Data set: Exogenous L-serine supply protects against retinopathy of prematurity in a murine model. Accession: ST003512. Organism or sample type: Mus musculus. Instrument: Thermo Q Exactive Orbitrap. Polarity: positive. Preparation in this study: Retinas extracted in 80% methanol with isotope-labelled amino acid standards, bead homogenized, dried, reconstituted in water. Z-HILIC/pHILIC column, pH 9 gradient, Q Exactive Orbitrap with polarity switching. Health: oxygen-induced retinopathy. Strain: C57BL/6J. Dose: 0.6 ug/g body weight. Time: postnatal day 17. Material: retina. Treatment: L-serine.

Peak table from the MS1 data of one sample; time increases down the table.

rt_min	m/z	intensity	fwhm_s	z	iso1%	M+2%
0.16	87.0444	1.1e5	6	-	-	-
0.16	324.8444	5.4e4	7	-	-	-
0.16	172.1519	4.2e4	15	-	-	-
0.16	167.1061	3.8e4	13	-	-	-
0.16	322.8463	3.6e4	7	-	-	-
0.16	536.1640	3.1e4	11	1	48	-
0.16	356.2894	2.2e4	46	-	-	-
0.16	151.0958	2.2e4	15	-	-	-
0.18	237.9102	1.5e5	13	-	-	-
0.18	228.2314	5.0e4	104	1	16	-
0.18	186.1845	4.0e4	27	1	13	-
0.18	192.8870	3.9e4	13	-	-	-
0.18	194.8852	3.5e4	17	-	-	-
0.18	97.0399	2.7e4	34	-	-	-
0.18	206.0660	2.6e4	57	-	-	-
0.21	105.9534	5.3e4	13	-	-	-
0.21	303.2155	3.6e4	91	1	17	-
0.23	103.9552	1.4e5	10	-	-	-
0.23	144.9499	3.7e4	11	-	-	-
0.30	190.0501	3.3e4	150	-	-	-
0.37	115.0947	5.3e4	156	-	-	-
0.37	114.1277	2.9e4	9	-	-	-
0.39	103.9553	1.3e5	13	-	-	-
0.39	105.9534	5.1e4	16	-	-	-
0.39	84.0448	4.2e4	176	-	-	-
0.39	107.0704	2.4e4	141	-	-	-
0.41	281.0473	5.9e4	147	-	-	-
0.48	87.0557	5.2e4	9	-	-	-
0.48	128.0816	4.8e4	9	-	-	-
0.48	117.0659	3.9e4	9	-	-	-
0.48	123.0664	3.1e4	13	-	-	-
0.48	156.0763	2.6e4	14	-	-	-
0.48	155.0922	2.4e4	12	-	-	-
0.48	103.0868	2.3e4	16	-	-	-
0.54	112.0506	2.0e5	156	-	-	-
0.54	144.9500	3.7e4	18	-	-	-
0.57	88.0509	1.0e5	150	-	-	-
0.57	102.0664	4.8e4	5	-	-	-
0.57	141.0767	2.6e4	5	-	-	-
0.68	103.9554	1.4e5	20	-	-	-
